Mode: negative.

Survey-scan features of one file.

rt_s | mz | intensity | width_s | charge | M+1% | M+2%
777 | 311.166 | 3.2e1 | 6 | - | - | -
777 | 309.179 | 2.5e1 | 4 | - | - | -
777 | 197.813 | 2.0e1 | 6 | - | - | -
777 | 118.931 | 1.5e1 | 6 | - | - | -
777 | 187.845 | 4.1e0 | 5 | - | - | -
778 | 114.928 | 9.0e0 | 4 | - | - | -
778 | 125.874 | 1.6e1 | 5 | - | - | -
778 | 159.868 | 8.1e0 | 8 | - | - | -
778 | 178.981 | 6.1e0 | 4 | - | - | -
779 | 741.467 | 1.2e1 | 9 | - | - | -
779 | 103.918 | 7.1e0 | 7 | - | - | -
779 | 112.980 | 5.5e0 | 4 | - | - | -
779 | 200.848 | 1.1e1 | 4 | - | - | -
780 | 199.850 | 2.3e1 | 5 | - | - | -
780 | 815.513 | 9.1e0 | 3 | - | - | -
780 | 134.989 | 8.5e0 | 6 | - | - | -
780 | 120.902 | 4.1e0 | 6 | - | - | -
780 | 168.838 | 2.2e1 | 17 | - | - | -
780 | 199.854 | 1.9e1 | 10 | - | - | -
780 | 164.847 | 5.2e0 | 4 | - | - | -
781 | 197.810 | 1.8e1 | 8 | - | - | -
781 | 162.837 | 1.1e1 | 5 | - | - | -
782 | 137.007 | 2.2e1 | 8 | - | - | -
782 | 102.951 | 1.3e1 | 8 | - | - | -
782 | 163.858 | 9.0e0 | 4 | - | - | -
782 | 118.991 | 7.1e0 | 6 | - | - | -
783 | 123.900 | 9.1e0 | 4 | - | - | -
783 | 183.017 | 8.1e0 | 5 | - | - | -
783 | 153.873 | 5.6e0 | 7 | - | - | -
783 | 161.868 | 1.7e1 | 7 | - | - | -
783 | 174.862 | 1.4e1 | 4 | - | - | -
784 | 208.829 | 1.1e1 | 3 | - | - | -
784 | 125.927 | 1.9e1 | 6 | - | - | -
785 | 113.930 | 1.1e1 | 13 | - | - | -
785 | 118.926 | 1.0e1 | 11 | - | - | -
786 | 136.891 | 1.6e1 | 3 | - | - | -
786 | 164.843 | 7.1e0 | 5 | - | - | -
786 | 112.985 | 1.3e1 | 3 | - | - | -
786 | 162.987 | 9.1e0 | 5 | - | - | -
786 | 127.873 | 8.5e0 | 5 | - | - | -
786 | 118.991 | 7.1e0 | 6 | - | - | -
786 | 125.898 | 4.8e0 | 5 | - | - | -
787 | 125.871 | 1.5e1 | 4 | - | - | -
787 | 299.258 | 1.5e1 | 3 | - | - | -
788 | 170.836 | 2.3e1 | 3 | - | - | -
788 | 779.509 | 4.1e0 | 3 | - | - | -
789 | 127.871 | 1.0e1 | 3 | - | - | -
789 | 206.972 | 7.8e0 | 5 | - | - | -
789 | 182.853 | 5.1e0 | 3 | - | - | -
789 | 171.887 | 4.1e0 | 4 | - | - | -
789 | 172.838 | 2.3e1 | 6 | - | - | -
789 | 742.471 | 5.1e0 | 9 | - | - | -
789 | 816.473 | 4.1e0 | 3 | - | - | -
790 | 309.174 | 1.8e1 | 8 | - | - | -
790 | 101.924 | 1.1e1 | 6 | - | - | -
790 | 200.853 | 1.1e1 | 6 | - | - | -
791 | 141.870 | 5.1e0 | 5 | - | - | -
792 | 216.851 | 8.7e0 | 5 | - | - | -
792 | 157.870 | 5.1e0 | 3 | - | - | -
792 | 145.925 | 8.1e0 | 4 | - | - | -
793 | 741.494 | 1.1e1 | 7 | - | - | -
793 | 163.857 | 7.1e0 | 3 | - | - | -
793 | 129.933 | 4.1e0 | 3 | - | - | -
793 | 741.454 | 1.1e1 | 5 | - | - | -
793 | 406.280 | 7.1e0 | 7 | - | - | -
794 | 208.831 | 9.1e0 | 3 | - | - | -
794 | 170.836 | 2.5e1 | 6 | - | - | -
794 | 160.841 | 1.3e1 | 7 | - | - | -
794 | 265.149 | 6.5e0 | 4 | - | - | -
795 | 306.750 | 7.1e0 | 4 | - | - | -
795 | 429.790 | 5.1e0 | 4 | - | - | -
796 | 325.190 | 1.7e1 | 4 | - | - | -
796 | 178.879 | 5.1e0 | 4 | - | - | -
796 | 172.832 | 2.7e1 | 9 | - | - | -
796 | 144.921 | 1.1e1 | 4 | - | - | -
796 | 127.873 | 1.0e1 | 3 | - | - | -
796 | 123.900 | 8.1e0 | 4 | - | - | -
797 | 137.009 | 2.9e1 | 20 | - | - | -
797 | 136.890 | 1.8e1 | 5 | - | - | -
798 | 125.927 | 1.8e1 | 4 | - | - | -
798 | 162.840 | 1.5e1 | 17 | - | - | -
798 | 174.828 | 1.3e1 | 14 | - | - | -
798 | 201.855 | 8.8e0 | 3 | - | - | -
798 | 170.832 | 2.7e1 | 7 | - | - | -
798 | 178.979 | 6.1e0 | 6 | - | - | -
798 | 102.928 | 4.9e0 | 4 | - | - | -
798 | 153.864 | 4.1e0 | 4 | - | - | -
799 | 183.015 | 1.2e1 | 8 | - | - | -
800 | 405.269 | 2.7e1 | 8 | - | - | -
800 | 118.905 | 9.6e0 | 5 | - | - | -
800 | 162.980 | 8.1e0 | 5 | - | - | -
801 | 197.811 | 1.5e1 | 10 | - | - | -
801 | 125.873 | 1.3e1 | 4 | - | - | -
802 | 127.868 | 8.1e0 | 5 | - | - | -
802 | 146.942 | 6.2e0 | 8 | - | - | -
802 | 299.793 | 4.1e0 | 4 | - | - | -
803 | 172.835 | 2.4e1 | 5 | - | - | -
803 | 118.993 | 5.1e0 | 6 | - | - | -
803 | 486.287 | 2.5e1 | 8 | - | - | -
803 | 153.869 | 7.1e0 | 4 | - | - | -
803 | 178.867 | 6.1e0 | 6 | - | - | -
803 | 421.223 | 5.1e0 | 4 | - | - | -
804 | 486.296 | 1.9e1 | 4 | - | - | -
804 | 163.863 | 5.0e0 | 5 | - | - | -
805 | 161.864 | 1.1e1 | 5 | - | - | -
805 | 705.474 | 7.1e0 | 2 | - | - | -
806 | 815.545 | 6.1e0 | 6 | - | - | -
806 | 181.853 | 3.0e0 | 5 | - | - | -
806 | 135.898 | 1.2e1 | 2 | - | - | -
807 | 104.927 | 6.1e0 | 4 | - | - | -
807 | 127.873 | 9.1e0 | 9 | - | - | -
807 | 120.899 | 5.1e0 | 4 | - | - | -
808 | 325.184 | 1.4e1 | 3 | - | - | -
808 | 113.928 | 1.0e1 | 4 | - | - | -
808 | 162.985 | 6.1e0 | 5 | - | - | -
810 | 128.928 | 6.1e0 | 5 | - | - | -
811 | 174.866 | 1.6e1 | 8 | - | - | -
811 | 118.934 | 6.5e0 | 5 | - | - | -
811 | 125.931 | 1.8e1 | 9 | - | - | -
811 | 174.831 | 1.7e1 | 8 | - | - | -
812 | 199.856 | 2.2e1 | 3 | - | - | -
812 | 486.278 | 2.1e1 | 4 | - | - | -
812 | 144.925 | 1.4e1 | 4 | - | - | -
812 | 155.866 | 4.1e0 | 3 | - | - | -
812 | 925.211 | 6.1e0 | 2 | - | - | -
813 | 707.465 | 5.8e0 | 3 | - | - | -
813 | 118.927 | 1.1e1 | 13 | - | - | -
813 | 206.834 | 6.9e0 | 3 | - | - | -
814 | 741.481 | 1.8e1 | 3 | - | - | -
814 | 311.171 | 1.8e1 | 12 | - | - | -
814 | 418.821 | 4.1e0 | 5 | - | - | -
814 | 816.535 | 3.0e0 | 5 | - | - | -
815 | 199.851 | 2.2e1 | 6 | - | - | -
815 | 136.893 | 1.9e1 | 9 | - | - | -
815 | 125.871 | 1.0e1 | 2 | - | - | -
815 | 112.987 | 1.3e1 | 14 | - | - | -
816 | 208.827 | 1.6e1 | 4 | - | - | -
816 | 114.933 | 1.3e1 | 5 | - | - | -
816 | 263.167 | 1.0e1 | 7 | - | - | -
816 | 145.934 | 5.1e0 | 7 | - | - | -
816 | 142.942 | 5.1e0 | 4 | - | - | -
817 | 125.930 | 1.6e1 | 6 | - | - | -
817 | 180.863 | 1.3e1 | 3 | - | - | -
817 | 353.209 | 1.3e1 | 5 | - | - | -
817 | 128.930 | 9.1e0 | 5 | - | - | -
817 | 159.872 | 8.1e0 | 7 | - | - | -
817 | 713.174 | 7.1e0 | 5 | - | - | -
818 | 184.855 | 6.3e0 | 3 | - | - | -
818 | 187.849 | 6.1e0 | 5 | - | - | -
818 | 102.948 | 1.4e1 | 4 | - | - | -
818 | 176.861 | 7.1e0 | 3 | - | - | -
818 | 832.494 | 4.1e0 | 3 | - | - | -
819 | 168.842 | 1.7e1 | 6 | - | - | -
819 | 162.846 | 1.3e1 | 4 | - | - | -
819 | 113.927 | 1.0e1 | 6 | - | - | -
819 | 125.874 | 7.1e0 | 3 | - | - | -
819 | 162.984 | 5.1e0 | 6 | - | - | -
820 | 405.277 | 2.0e1 | 3 | - | - | -
820 | 118.901 | 6.1e0 | 4 | - | - | -
820 | 802.467 | 2.3e0 | 4 | - | - | -
821 | 125.928 | 1.6e1 | 7 | - | - | -
821 | 421.229 | 7.1e0 | 4 | - | - | -
822 | 216.851 | 1.5e1 | 4 | - | - | -
822 | 136.890 | 1.9e1 | 2 | - | - | -
823 | 207.838 | 4.1e0 | 5 | - | - | -
823 | 137.012 | 2.2e1 | 9 | - | - | -
823 | 125.870 | 5.1e0 | 4 | - | - | -
824 | 172.832 | 2.6e1 | 7 | - | - | -
824 | 161.867 | 7.1e0 | 3 | - | - | -
824 | 637.135 | 6.1e0 | 6 | - | - | -
824 | 919.349 | 3.0e0 | 5 | - | - | -
825 | 117.930 | 3.0e1 | 4 | - | - | -
825 | 465.310 | 1.1e1 | 6 | - | - | -
825 | 157.869 | 4.6e0 | 5 | - | - | -
825 | 198.869 | 4.1e0 | 4 | - | - | -
826 | 112.987 | 1.4e1 | 11 | - | - | -
826 | 293.179 | 1.2e1 | 4 | - | - | -
826 | 113.927 | 9.1e0 | 4 | - | - | -
826 | 272.806 | 5.7e0 | 3 | - | - | -
826 | 120.895 | 3.0e0 | 4 | - | - | -
826 | 128.930 | 1.1e1 | 10 | - | - | -
827 | 168.838 | 1.5e1 | 7 | - | - | -
827 | 197.858 | 6.0e0 | 4 | - | - | -
828 | 486.286 | 1.1e1 | 5 | - | - | -
828 | 134.988 | 5.1e0 | 3 | - | - | -
828 | 163.868 | 1.0e1 | 6 | - | - | -
828 | 140.881 | 4.1e0 | 3 | - | - | -
829 | 117.927 | 3.3e1 | 12 | - | - | -
829 | 137.008 | 1.9e1 | 7 | - | - | -
829 | 125.876 | 1.4e1 | 4 | - | - | -
829 | 465.332 | 9.0e0 | 6 | - | - | -
830 | 486.293 | 1.2e1 | 5 | - | - | -
830 | 114.935 | 2.5e1 | 2 | - | - | -
830 | 144.923 | 1.7e1 | 5 | - | - | -
830 | 197.808 | 1.2e1 | 5 | - | - | -
830 | 118.934 | 1.1e1 | 5 | - | - | -
831 | 136.895 | 2.3e1 | 7 | - | - | -
831 | 343.728 | 7.1e0 | 5 | - | - | -
831 | 153.871 | 5.1e0 | 3 | - | - | -
832 | 142.942 | 7.1e0 | 3 | - | - | -
832 | 457.815 | 5.1e0 | 6 | - | - | -
832 | 127.874 | 8.1e0 | 3 | - | - | -
833 | 114.934 | 1.6e1 | 4 | - | - | -
833 | 160.843 | 1.1e1 | 5 | - | - | -
834 | 353.189 | 1.0e1 | 5 | - | - | -
834 | 206.975 | 6.1e0 | 4 | - | - | -
835 | 125.928 | 2.1e1 | 5 | - | - | -
835 | 137.011 | 1.8e1 | 4 | - | - | -
835 | 353.203 | 1.5e1 | 7 | - | - | -
835 | 293.176 | 1.4e1 | 3 | - | - | -
835 | 135.897 | 6.1e0 | 7 | - | - | -
836 | 405.271 | 2.6e1 | 5 | - | - | -
837 | 144.923 | 1.9e1 | 9 | - | - | -
837 | 120.901 | 7.1e0 | 4 | - | - | -
837 | 123.903 | 8.1e0 | 8 | - | - | -
837 | 132.872 | 5.1e0 | 14 | - | - | -
838 | 208.828 | 1.2e1 | 9 | - | - | -
838 | 162.841 | 9.1e0 | 5 | - | - | -
838 | 102.931 | 9.1e0 | 4 | - | - | -
838 | 178.864 | 7.1e0 | 4 | - | - | -
838 | 102.952 | 6.6e0 | 3 | - | - | -
838 | 142.939 | 6.1e0 | 5 | - | - | -
838 | 129.925 | 3.0e0 | 4 | - | - | -
839 | 128.927 | 7.1e0 | 4 | - | - | -
839 | 183.012 | 5.1e0 | 3 | - | - | -
839 | 137.007 | 2.0e1 | 8 | - | - | -
840 | 172.832 | 2.1e1 | 8 | - | - | -
840 | 137.012 | 2.0e1 | 6 | - | - | -
840 | 112.985 | 1.2e1 | 11 | - | - | -
840 | 168.838 | 1.7e1 | 9 | - | - | -
840 | 713.176 | 1.3e1 | 7 | - | - | -
841 | 216.853 | 1.5e1 | 4 | - | - | -
841 | 176.858 | 1.4e1 | 4 | - | - | -
841 | 113.926 | 1.4e1 | 7 | - | - | -
841 | 344.855 | 6.1e0 | 3 | - | - | -
841 | 158.941 | 4.2e0 | 4 | - | - | -
841 | 127.868 | 4.1e0 | 5 | - | - | -
842 | 170.837 | 3.2e1 | 7 | - | - | -
842 | 199.855 | 2.7e1 | 5 | - | - | -
842 | 161.871 | 8.1e0 | 7 | - | - | -
843 | 272.799 | 1.1e1 | 4 | - | - | -
843 | 101.933 | 1.6e1 | 4 | - | - | -
844 | 405.274 | 2.2e1 | 8 | - | - | -
844 | 114.941 | 1.8e1 | 5 | - | - | -
844 | 136.907 | 6.4e0 | 5 | - | - | -
844 | 167.862 | 4.5e0 | 4 | - | - | -
845 | 485.290 | 3.0e1 | 5 | - | - | -
845 | 172.831 | 2.5e1 | 12 | - | - | -
845 | 162.840 | 7.1e0 | 5 | - | - | -
845 | 197.863 | 1.0e1 | 7 | - | - | -
845 | 274.796 | 8.0e0 | 5 | - | - | -
846 | 174.830 | 8.9e0 | 7 | - | - | -
846 | 197.810 | 1.3e1 | 5 | - | - | -
846 | 311.182 | 5.1e0 | 4 | - | - | -
846 | 897.499 | 5.1e0 | 4 | - | - | -
847 | 325.182 | 3.2e1 | 13 | - | - | -
847 | 137.005 | 1.2e1 | 4 | - | - | -
847 | 197.871 | 7.1e0 | 5 | - | - | -
847 | 153.877 | 4.1e0 | 5 | - | - | -
848 | 200.863 | 1.9e1 | 6 | - | - | -
848 | 199.802 | 9.6e0 | 5 | - | - | -
848 | 627.664 | 3.0e0 | 5 | - | - | -
848 | 112.984 | 1.0e1 | 5 | - | - | -
849 | 113.930 | 1.2e1 | 6 | - | - | -
849 | 405.268 | 2.7e1 | 6 | - | - | -
849 | 128.926 | 1.1e1 | 6 | - | - | -
849 | 183.016 | 1.0e1 | 6 | - | - | -
850 | 136.892 | 2.8e1 | 11 | - | - | -
850 | 234.825 | 1.1e1 | 4 | - | - | -
850 | 162.833 | 5.1e0 | 3 | - | - | -
851 | 181.861 | 3.0e0 | 3 | - | - | -
852 | 101.932 | 1.4e1 | 3 | - | - | -
852 | 112.978 | 1.3e1 | 2 | - | - | -
852 | 118.898 | 8.1e0 | 4 | - | - | -
852 | 114.933 | 2.1e1 | 5 | - | - | -
852 | 174.867 | 2.1e1 | 7 | - | - | -
852 | 208.822 | 8.1e0 | 4 | - | - | -
852 | 489.707 | 4.1e0 | 3 | - | - | -
853 | 163.864 | 8.1e0 | 5 | - | - | -
853 | 146.935 | 6.1e0 | 8 | - | - | -
853 | 138.893 | 5.7e0 | 6 | - | - | -
853 | 207.838 | 5.1e0 | 5 | - | - | -
853 | 180.868 | 1.2e1 | 4 | - | - | -
853 | 123.903 | 8.1e0 | 12 | - | - | -
853 | 129.933 | 5.1e0 | 7 | - | - | -
853 | 164.856 | 5.1e0 | 5 | - | - | -
854 | 134.986 | 3.0e0 | 5 | - | - | -
854 | 216.855 | 2.7e1 | 4 | - | - | -
854 | 272.786 | 1.5e1 | 3 | - | - | -
855 | 176.862 | 1.1e1 | 7 | - | - | -
855 | 118.930 | 8.1e0 | 4 | - | - | -
855 | 160.845 | 7.0e0 | 6 | - | - | -
855 | 195.815 | 7.6e0 | 4 | - | - | -
856 | 485.283 | 2.5e1 | 6 | - | - | -
856 | 104.930 | 5.1e0 | 7 | - | - | -
856 | 397.228 | 5.1e0 | 5 | - | - | -
856 | 706.448 | 3.0e0 | 4 | - | - | -
856 | 200.851 | 2.6e1 | 6 | - | - | -
856 | 102.947 | 1.3e1 | 4 | - | - | -
857 | 170.839 | 3.0e1 | 4 | - | - | -
857 | 161.873 | 8.1e0 | 4 | - | - | -
857 | 713.188 | 1.4e1 | 8 | - | - | -
858 | 172.828 | 1.8e1 | 4 | - | - | -
858 | 208.816 | 7.1e0 | 5 | - | - | -
858 | 871.438 | 3.0e0 | 5 | - | - | -
858 | 174.830 | 1.2e1 | 9 | - | - | -
859 | 118.932 | 8.8e0 | 5 | - | - | -
859 | 406.270 | 7.1e0 | 4 | - | - | -
859 | 236.821 | 4.1e0 | 5 | - | - | -
860 | 125.929 | 2.3e1 | 25 | - | - | -
860 | 197.807 | 1.0e1 | 4 | - | - | -
860 | 1070.276 | 5.1e0 | 5 | - | - | -
860 | 132.917 | 4.7e0 | 4 | - | - | -
860 | 170.834 | 2.9e1 | 20 | - | - | -
860 | 172.837 | 1.9e1 | 7 | - | - | -
860 | 125.874 | 9.1e0 | 5 | - | - | -
861 | 144.923 | 2.9e1 | 20 | - | - | -
861 | 113.926 | 1.6e1 | 14 | - | - | -
861 | 168.839 | 1.5e1 | 6 | - | - | -
861 | 741.475 | 1.4e1 | 8 | - | - | -
861 | 218.837 | 7.1e0 | 4 | - | - | -
861 | 120.900 | 1.1e1 | 3 | - | - | -
862 | 311.162 | 7.1e0 | 3 | - | - | -
863 | 201.851 | 1.1e1 | 5 | - | - | -
864 | 128.926 | 7.1e0 | 4 | - | - | -
865 | 101.930 | 1.6e1 | 5 | - | - | -
865 | 183.859 | 7.9e0 | 9 | - | - | -
865 | 118.931 | 7.8e0 | 4 | - | - | -
866 | 136.896 | 3.0e1 | 5 | - | - | -
866 | 241.806 | 6.9e0 | 4 | - | - | -
867 | 353.209 | 1.5e1 | 6 | - | - | -
867 | 118.901 | 9.0e0 | 9 | - | - | -
867 | 132.874 | 6.1e0 | 2 | - | - | -
869 | 197.815 | 7.1e0 | 4 | - | - | -
869 | 290.790 | 6.1e0 | 4 | - | - | -
869 | 136.891 | 2.3e1 | 4 | - | - | -
869 | 208.820 | 1.1e1 | 4 | - | - | -
870 | 114.940 | 2.2e1 | 5 | - | - | -
870 | 283.787 | 5.1e0 | 4 | - | - | -
870 | 405.266 | 3.2e1 | 13 | - | - | -
870 | 125.928 | 2.5e1 | 5 | - | - | -
870 | 113.924 | 1.2e1 | 8 | - | - | -
871 | 197.855 | 9.1e0 | 9 | - | - | -
871 | 741.470 | 1.6e1 | 4 | - | - | -
871 | 118.931 | 1.3e1 | 4 | - | - | -
871 | 155.864 | 7.1e0 | 7 | - | - | -
872 | 308.749 | 9.1e0 | 9 | - | - | -
873 | 421.229 | 1.7e1 | 6 | - | - | -
873 | 161.870 | 8.1e0 | 6 | - | - | -
873 | 132.919 | 7.1e0 | 3 | - | - | -
874 | 183.853 | 8.7e0 | 4 | - | - | -
874 | 173.876 | 6.1e0 | 3 | - | - | -
875 | 172.832 | 2.0e1 | 17 | - | - | -
875 | 272.787 | 1.2e1 | 5 | - | - | -
875 | 485.287 | 3.1e1 | 7 | - | - | -
876 | 199.855 | 3.2e1 | 7 | - | - | -
876 | 112.986 | 1.6e1 | 15 | - | - | -
876 | 492.121 | 5.1e0 | 5 | - | - | -
876 | 137.008 | 1.6e1 | 4 | - | - | -
877 | 104.934 | 4.1e0 | 4 | - | - | -
878 | 293.187 | 1.9e1 | 9 | - | - | -
878 | 655.424 | 2.6e1 | 7 | - | - | -
878 | 656.436 | 2.4e1 | 6 | - | - | -
878 | 102.937 | 2.2e1 | 7 | - | - | -
878 | 197.815 | 1.1e1 | 4 | - | - | -
879 | 168.837 | 1.7e1 | 7 | - | - | -
879 | 174.829 | 1.2e1 | 3 | - | - | -
879 | 118.901 | 1.2e1 | 4 | - | - | -
880 | 272.800 | 1.2e1 | 3 | - | - | -
881 | 164.837 | 7.1e0 | 4 | - | - | -
881 | 153.870 | 6.1e0 | 4 | - | - | -
882 | 101.931 | 1.9e1 | 4 | - | - | -
882 | 713.188 | 1.0e1 | 4 | - | - | -
883 | 114.935 | 1.9e1 | 17 | - | - | -
883 | 102.949 | 1.1e1 | 4 | - | - | -
883 | 126.934 | 1.0e1 | 8 | - | - | -
883 | 189.865 | 7.1e0 | 3 | - | - | -
884 | 190.863 | 1.1e1 | 5 | - | - | -
884 | 172.863 | 1.0e1 | 4 | - | - | -
885 | 123.902 | 1.0e1 | 9 | - | - | -
885 | 925.250 | 6.1e0 | 4 | - | - | -
886 | 168.838 | 1.8e1 | 4 | - | - | -
887 | 170.833 | 1.6e1 | 3 | - | - | -
887 | 137.008 | 1.4e1 | 7 | - | - | -
887 | 146.939 | 5.3e0 | 3 | - | - | -
887 | 272.794 | 1.2e1 | 5 | - | - | -
887 | 154.944 | 5.1e0 | 5 | - | - | -
889 | 174.865 | 2.6e1 | 13 | - | - | -
890 | 160.841 | 8.1e0 | 3 | - | - | -
890 | 145.926 | 9.1e0 | 5 | - | - | -
891 | 274.791 | 1.4e1 | 4 | - | - | -
892 | 421.237 | 1.6e1 | 5 | - | - | -
892 | 406.277 | 1.4e1 | 5 | - | - | -
892 | 683.524 | 6.1e0 | 3 | - | - | -
893 | 926.235 | 1.2e1 | 3 | - | - | -
894 | 123.903 | 1.4e1 | 7 | - | - | -
895 | 216.850 | 1.9e1 | 5 | - | - | -
896 | 300.875 | 6.1e0 | 4 | - | - | -
897 | 114.935 | 2.2e1 | 4 | - | - | -
897 | 191.854 | 7.1e0 | 7 | - | - | -
